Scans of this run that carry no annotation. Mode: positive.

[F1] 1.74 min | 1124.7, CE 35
strong (>30%): 1066.6
medium (5-30%): 995.6 1066.0 1106.7
weak (<5%): 1038.7 1096.7

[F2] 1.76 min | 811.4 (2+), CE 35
strong (>30%): 680.2 737.0
medium (5-30%): 666.2 680.9 722.7 736.4 788.4 793.6 1164.5 1165.5

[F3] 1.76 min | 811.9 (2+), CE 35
strong (>30%): 680.6 737.1
medium (5-30%): 666.6 681.4 723.3 737.9 788.7 794.5 1165.5 1166.5

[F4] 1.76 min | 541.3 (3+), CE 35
strong (>30%): 736.5
medium (5-30%): 491.3 509.6 525.7 680.0
weak (<5%): 497.7 737.5

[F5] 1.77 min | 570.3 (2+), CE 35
strong (>30%): 541.5
medium (5-30%): 506.0 539.6 561.5
weak (<5%): 483.0 491.8

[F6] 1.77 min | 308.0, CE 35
strong (>30%): 202.0 244.1 266.0 280.0
medium (5-30%): 175.1 208.1 209.2 245.1
weak (<5%): 180.1

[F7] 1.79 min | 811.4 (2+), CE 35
strong (>30%): 680.4 736.8 737.5
medium (5-30%): 666.2 723.1 788.4 1066.4 1164.7 1165.6 1222.5

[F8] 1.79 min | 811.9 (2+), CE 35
strong (>30%): 680.9 736.7 737.5
medium (5-30%): 666.7 680.1 723.2 788.8 789.5 1165.5 1166.5

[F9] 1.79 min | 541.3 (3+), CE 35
strong (>30%): 736.5
medium (5-30%): 491.3 509.6
weak (<5%): 497.7 679.9

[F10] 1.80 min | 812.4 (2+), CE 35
strong (>30%): 680.5 681.5 736.8 737.7
medium (5-30%): 724.0 738.4 789.4 794.6 1165.5 1167.5

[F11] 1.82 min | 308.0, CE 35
strong (>30%): 244.1 266.0 280.0
medium (5-30%): 175.0 202.0 208.1 209.2 245.2
weak (<5%): 180.1

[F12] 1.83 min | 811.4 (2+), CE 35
strong (>30%): 680.3 736.9
medium (5-30%): 666.5 681.0 722.7 737.9 788.5 793.5 1164.8 1165.5

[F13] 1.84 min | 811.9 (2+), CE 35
strong (>30%): 680.8 737.4
medium (5-30%): 666.9 680.2 681.5 723.5 736.7 788.9 1165.5 1166.6

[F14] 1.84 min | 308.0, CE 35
strong (>30%): 202.1 244.1 266.0 280.0
medium (5-30%): 175.1 208.1 209.2 245.1
weak (<5%): 180.2 223.0

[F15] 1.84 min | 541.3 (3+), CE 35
strong (>30%): 736.5
medium (5-30%): 491.4 509.7 525.7
weak (<5%): 497.7 582.9 680.0

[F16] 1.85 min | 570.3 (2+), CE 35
strong (>30%): 541.5
medium (5-30%): 483.0 506.0 561.5
weak (<5%): 492.1 539.3

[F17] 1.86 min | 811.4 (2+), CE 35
strong (>30%): 680.1 736.6
medium (5-30%): 666.0 722.7 737.4 787.9 788.5 793.2 1164.5 1165.5

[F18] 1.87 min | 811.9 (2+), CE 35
strong (>30%): 680.2 680.9 736.7 737.3 789.0
medium (5-30%): 666.9 723.5 737.9 1165.5 1166.5

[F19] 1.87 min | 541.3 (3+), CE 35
strong (>30%): 736.5
medium (5-30%): 491.4 509.6 525.5 737.5
weak (<5%): 498.0

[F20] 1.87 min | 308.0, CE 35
strong (>30%): 244.1 265.9 280.0
medium (5-30%): 175.1 202.1 208.1 209.1 245.1
weak (<5%): 180.1 216.0

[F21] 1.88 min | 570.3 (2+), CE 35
strong (>30%): 541.5
medium (5-30%): 483.0 492.0 506.0 561.6
weak (<5%): 539.3

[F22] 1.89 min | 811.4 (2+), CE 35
strong (>30%): 680.2 736.8 737.5
medium (5-30%): 666.2 680.8 722.7 788.3 794.0 1164.6 1165.5

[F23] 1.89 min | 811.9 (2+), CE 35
strong (>30%): 681.0 736.8 737.5
medium (5-30%): 666.5 680.2 723.3 788.9 794.4 1165.5 1166.5

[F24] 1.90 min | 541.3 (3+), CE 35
strong (>30%): 736.5
medium (5-30%): 491.3 509.7 680.0
weak (<5%): 497.7 525.6

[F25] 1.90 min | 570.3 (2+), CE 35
strong (>30%): 541.5
medium (5-30%): 483.1 506.0 539.5 561.3
weak (<5%): 491.8 548.3 561.9

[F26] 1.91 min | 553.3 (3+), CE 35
strong (>30%): 575.4 632.1 690.6
medium (5-30%): 425.9 457.2 538.5 542.1 621.8 733.1 747.0

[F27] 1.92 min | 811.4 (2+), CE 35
strong (>30%): 680.2 736.4 737.0
medium (5-30%): 666.1 680.8 722.8 788.2 794.1 1164.5 1165.6

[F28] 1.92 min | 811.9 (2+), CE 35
strong (>30%): 680.8 736.7 737.4
medium (5-30%): 666.2 667.0 680.0 723.3 788.7 1165.5 1166.5

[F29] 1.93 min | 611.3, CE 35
strong (>30%): 397.2 398.3 399.3 449.2 450.2 579.2
medium (5-30%): 195.1 369.2 438.2 448.2

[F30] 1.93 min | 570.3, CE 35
strong (>30%): 541.3 541.9
medium (5-30%): 483.0 492.0 505.7 539.3 561.3 561.9
weak (<5%): 506.4 548.3

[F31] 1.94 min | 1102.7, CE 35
strong (>30%): 647.3 648.3 665.3 666.3 1044.4 1084.5
medium (5-30%): 339.2 485.3 486.3 892.3

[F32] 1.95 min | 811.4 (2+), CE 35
strong (>30%): 680.2 736.8
medium (5-30%): 666.2 681.0 722.8 727.9 737.5 788.5 1164.7 1165.6

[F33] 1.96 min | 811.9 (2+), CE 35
strong (>30%): 680.9 736.7 737.5
medium (5-30%): 666.7 680.1 723.5 788.9 794.2 1165.5 1166.6

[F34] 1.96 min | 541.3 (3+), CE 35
strong (>30%): 736.5
medium (5-30%): 491.3 509.7 525.7 680.0
weak (<5%): 497.7

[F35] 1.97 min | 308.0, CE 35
strong (>30%): 244.0 266.0 280.1
medium (5-30%): 175.1 202.1 208.2 209.2 245.1
weak (<5%): 180.1

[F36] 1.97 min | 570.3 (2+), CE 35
strong (>30%): 541.5
medium (5-30%): 483.0 492.0 505.9 539.5 561.5

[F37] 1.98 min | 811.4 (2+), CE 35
strong (>30%): 680.5 736.8
medium (5-30%): 666.2 679.9 722.8 737.6 788.5 793.6 1164.5 1165.5

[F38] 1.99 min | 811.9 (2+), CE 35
strong (>30%): 680.8 736.7 737.3 738.0
medium (5-30%): 666.9 680.1 788.8 794.1 1165.6 1166.5

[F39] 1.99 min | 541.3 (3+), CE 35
strong (>30%): 736.5
medium (5-30%): 491.3 509.7 680.0 737.4
weak (<5%): 404.8 525.2

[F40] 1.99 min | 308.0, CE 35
strong (>30%): 202.0 244.1 266.0 280.0
medium (5-30%): 175.0 208.1 209.1 245.1
weak (<5%): 180.1 238.0

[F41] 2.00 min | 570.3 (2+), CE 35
strong (>30%): 541.5
medium (5-30%): 492.0 506.0 539.5 561.5
weak (<5%): 482.8

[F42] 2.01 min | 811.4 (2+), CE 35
strong (>30%): 680.2 736.7
medium (5-30%): 666.2 681.0 722.7 737.4 788.2 793.6 1164.5 1165.5

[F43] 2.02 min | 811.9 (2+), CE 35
strong (>30%): 681.0 737.5
medium (5-30%): 666.8 680.1 723.5 736.6 788.9 794.5 1165.5 1166.5

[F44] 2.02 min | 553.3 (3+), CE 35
strong (>30%): 538.4 542.0 575.4 621.9 631.8 632.4 676.3 690.2 691.0 701.5

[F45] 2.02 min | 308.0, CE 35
strong (>30%): 244.1 266.0 280.0
medium (5-30%): 175.1 202.0 208.1 209.2 245.2
weak (<5%): 180.2 238.0

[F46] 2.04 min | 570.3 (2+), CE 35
strong (>30%): 541.5
medium (5-30%): 483.0 492.0 505.8 561.5
weak (<5%): 408.4 449.0 506.4 539.4 548.3

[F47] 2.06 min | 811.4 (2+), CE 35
strong (>30%): 680.2 736.9
medium (5-30%): 666.2 681.0 722.9 727.8 788.3 789.1 793.6 1165.5

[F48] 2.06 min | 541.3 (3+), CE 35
strong (>30%): 736.5
medium (5-30%): 491.3 509.6
weak (<5%): 497.6 525.8 679.9

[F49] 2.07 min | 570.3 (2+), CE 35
strong (>30%): 541.5
medium (5-30%): 506.0 539.5 561.5
weak (<5%): 482.9 491.9 548.3

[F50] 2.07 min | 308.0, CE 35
strong (>30%): 202.1 244.0 265.9 280.0
medium (5-30%): 175.0 208.1 209.2 245.1
weak (<5%): 223.1 238.1

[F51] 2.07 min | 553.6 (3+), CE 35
strong (>30%): 392.4 468.6 532.7 535.6 575.2 622.0 631.9 667.5 682.2 733.1

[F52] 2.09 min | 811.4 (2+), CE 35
strong (>30%): 680.3 736.8
medium (5-30%): 666.5 723.0 737.4 788.6 1066.5 1164.6 1165.5 1222.5

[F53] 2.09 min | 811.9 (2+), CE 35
strong (>30%): 680.8 736.8 737.5
medium (5-30%): 667.1 722.7 723.4 788.8 789.5 794.1 1166.5

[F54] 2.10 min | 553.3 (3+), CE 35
strong (>30%): 541.7 575.4 632.0 690.5
medium (5-30%): 451.5 532.2 676.6 701.5 733.1 746.9

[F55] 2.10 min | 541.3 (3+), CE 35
strong (>30%): 736.5
medium (5-30%): 491.3 509.6
weak (<5%): 497.9 525.4 679.9 737.4

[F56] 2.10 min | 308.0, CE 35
strong (>30%): 202.1 244.1 266.0 280.0
medium (5-30%): 175.1 208.2 209.2 245.1
weak (<5%): 216.1

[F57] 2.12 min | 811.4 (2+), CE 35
strong (>30%): 680.5 736.7 737.5
medium (5-30%): 666.2 679.9 722.9 788.5 1066.5 1164.5 1165.5

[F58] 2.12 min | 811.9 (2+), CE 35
strong (>30%): 680.6 736.7 737.4
medium (5-30%): 666.1 666.9 681.4 723.4 788.7 794.0 1166.6

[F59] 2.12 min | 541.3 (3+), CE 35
strong (>30%): 736.5
medium (5-30%): 491.3 509.6 680.0
weak (<5%): 497.6 525.7

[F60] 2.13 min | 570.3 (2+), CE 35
strong (>30%): 541.5
medium (5-30%): 506.1 539.6 561.5
weak (<5%): 408.4 483.0 492.0

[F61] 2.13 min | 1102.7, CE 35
strong (>30%): 648.3 665.2 666.3 1084.6
medium (5-30%): 485.3 486.2 647.4 893.4 971.5 1044.4

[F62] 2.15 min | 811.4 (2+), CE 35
strong (>30%): 680.2 737.0
medium (5-30%): 666.2 680.9 722.7 736.3 788.2 793.2 1164.5 1165.5

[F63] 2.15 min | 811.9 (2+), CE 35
strong (>30%): 680.5 736.6 737.3
medium (5-30%): 666.8 681.4 723.4 738.0 789.1 794.2 1166.5

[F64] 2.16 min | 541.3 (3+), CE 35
strong (>30%): 736.5
medium (5-30%): 491.3 497.9 509.8 680.1
weak (<5%): 525.6

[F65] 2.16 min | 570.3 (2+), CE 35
strong (>30%): 541.5
medium (5-30%): 492.0 505.9 561.6
weak (<5%): 482.8 539.4

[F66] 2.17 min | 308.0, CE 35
strong (>30%): 244.0 266.0 280.0
medium (5-30%): 175.1 202.0 208.2 209.3 245.1
weak (<5%): 180.1

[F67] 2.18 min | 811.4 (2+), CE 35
strong (>30%): 679.8 680.5 736.6
medium (5-30%): 666.1 723.0 737.4 787.8 788.5 1164.5 1165.5

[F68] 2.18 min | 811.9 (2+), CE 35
strong (>30%): 680.2 681.0 736.7 737.4
medium (5-30%): 723.3 738.1 789.0 794.2 1165.6 1166.6

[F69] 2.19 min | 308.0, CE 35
strong (>30%): 244.1 265.9 280.0
medium (5-30%): 175.1 202.1 208.1 209.2 245.0
weak (<5%): 238.0

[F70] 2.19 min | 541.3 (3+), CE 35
strong (>30%): 736.5
medium (5-30%): 491.3 497.9 509.7 680.0
weak (<5%): 525.7

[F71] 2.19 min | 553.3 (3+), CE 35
strong (>30%): 632.0 690.5 701.6
medium (5-30%): 541.6 542.3 575.3 622.0 676.4 732.9 747.1

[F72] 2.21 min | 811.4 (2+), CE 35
strong (>30%): 680.3 736.9
medium (5-30%): 666.3 681.0 723.0 788.3 793.9 1164.5 1165.5 1222.6

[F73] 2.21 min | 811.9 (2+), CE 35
strong (>30%): 680.6 737.2
medium (5-30%): 666.3 723.5 736.4 737.9 788.8 794.0 1165.6 1166.6

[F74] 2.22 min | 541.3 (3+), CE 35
strong (>30%): 736.5
medium (5-30%): 491.3 509.6 680.0
weak (<5%): 497.9 525.3 737.4

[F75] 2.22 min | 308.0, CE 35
strong (>30%): 202.1 244.1 266.0 280.0
medium (5-30%): 175.1 208.2 209.2 245.2
weak (<5%): 216.1 238.1

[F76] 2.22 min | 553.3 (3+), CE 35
strong (>30%): 541.7 575.5 621.9 632.1 676.2 681.8 690.6
medium (5-30%): 533.7 701.6 732.9

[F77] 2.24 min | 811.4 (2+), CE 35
strong (>30%): 680.2 736.8
medium (5-30%): 666.5 681.0 722.7 737.5 788.5 793.6 1164.5 1165.5

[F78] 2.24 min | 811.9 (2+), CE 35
strong (>30%): 680.9 737.2
medium (5-30%): 666.6 680.2 723.5 738.0 788.9 794.1 1165.5 1166.5

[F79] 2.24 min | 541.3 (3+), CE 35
strong (>30%): 736.5
medium (5-30%): 491.4 525.5 680.1
weak (<5%): 509.4 510.0

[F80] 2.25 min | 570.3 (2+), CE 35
strong (>30%): 541.5
medium (5-30%): 483.0 492.0 506.0 539.6 561.6

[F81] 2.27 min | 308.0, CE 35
strong (>30%): 244.1 266.0 280.0
medium (5-30%): 175.1 202.0 208.1 209.2 245.2
weak (<5%): 238.0

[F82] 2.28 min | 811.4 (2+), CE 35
strong (>30%): 680.2 736.8 737.5
medium (5-30%): 666.2 681.0 722.9 788.3 793.7 1164.6 1165.5

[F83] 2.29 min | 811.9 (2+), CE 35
strong (>30%): 680.9 737.4
medium (5-30%): 667.0 680.2 723.5 736.6 789.0 794.1 1165.5 1166.5

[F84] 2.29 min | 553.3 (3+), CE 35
strong (>30%): 504.4 518.5 539.3 575.4 622.3 631.9 690.4 691.5 701.4
medium (5-30%): 733.3

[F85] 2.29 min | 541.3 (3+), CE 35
strong (>30%): 736.5
medium (5-30%): 491.3 497.6 509.7 525.5 680.0 737.4

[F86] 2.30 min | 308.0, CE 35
strong (>30%): 244.1 266.1 280.1
medium (5-30%): 175.1 202.1 208.1 209.2 245.2
weak (<5%): 238.0

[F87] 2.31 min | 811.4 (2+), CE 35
strong (>30%): 679.8 680.5 736.6
medium (5-30%): 666.1 722.4 737.4 787.8 788.5 1164.5 1165.5

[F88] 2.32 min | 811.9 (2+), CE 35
strong (>30%): 680.9 736.8 737.5
medium (5-30%): 666.7 680.2 723.4 789.0 1165.5 1166.6 1223.5

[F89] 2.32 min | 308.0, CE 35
strong (>30%): 244.1 266.0 280.0
medium (5-30%): 175.2 202.1 208.1 209.2 245.2
weak (<5%): 238.1

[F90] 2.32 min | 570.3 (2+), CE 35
strong (>30%): 541.5
medium (5-30%): 483.0 505.8 561.5
weak (<5%): 491.8 539.3 539.9 548.3

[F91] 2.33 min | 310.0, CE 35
strong (>30%): 246.1 268.0 282.0
medium (5-30%): 177.1 202.1 204.1 209.1 244.1 245.2 247.0

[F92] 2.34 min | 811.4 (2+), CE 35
strong (>30%): 680.5 736.7
medium (5-30%): 666.2 722.8 737.5 788.5 793.5 1164.5 1165.6 1222.6

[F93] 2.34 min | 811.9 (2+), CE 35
strong (>30%): 680.9 737.3
medium (5-30%): 666.6 680.1 723.5 736.3 789.0 1066.2 1165.5 1166.5

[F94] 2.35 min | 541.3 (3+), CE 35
strong (>30%): 736.5
medium (5-30%): 491.3 497.9 509.7 680.1
weak (<5%): 525.7 737.4

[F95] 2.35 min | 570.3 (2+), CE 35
strong (>30%): 541.5
medium (5-30%): 483.0 492.1 506.0 539.5 561.5

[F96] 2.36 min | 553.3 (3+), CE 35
strong (>30%): 426.0 451.6 532.5 542.2 631.9 676.6 690.2 690.9 701.5 733.3

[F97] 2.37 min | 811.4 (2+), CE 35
strong (>30%): 680.5 736.8
medium (5-30%): 666.2 679.9 723.0 737.5 788.5 1164.5 1165.5 1222.6

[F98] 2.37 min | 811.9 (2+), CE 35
strong (>30%): 680.8 737.1
medium (5-30%): 666.9 680.2 681.5 723.6 737.9 788.8 1165.5 1166.5

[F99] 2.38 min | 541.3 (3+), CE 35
strong (>30%): 736.5
medium (5-30%): 491.3 509.6
weak (<5%): 497.8 525.6 679.8

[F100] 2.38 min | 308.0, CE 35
strong (>30%): 244.1 266.0 280.0
medium (5-30%): 175.1 202.0 208.1 209.1 245.2
weak (<5%): 180.2 238.1

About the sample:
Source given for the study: Spinacia oleracea
Mass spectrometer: LTQ-FT (Thermo Fisher Scientific)
Sample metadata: cultivar: Nihon; organism: Spinacia oleracea; tissue: leaf
Project: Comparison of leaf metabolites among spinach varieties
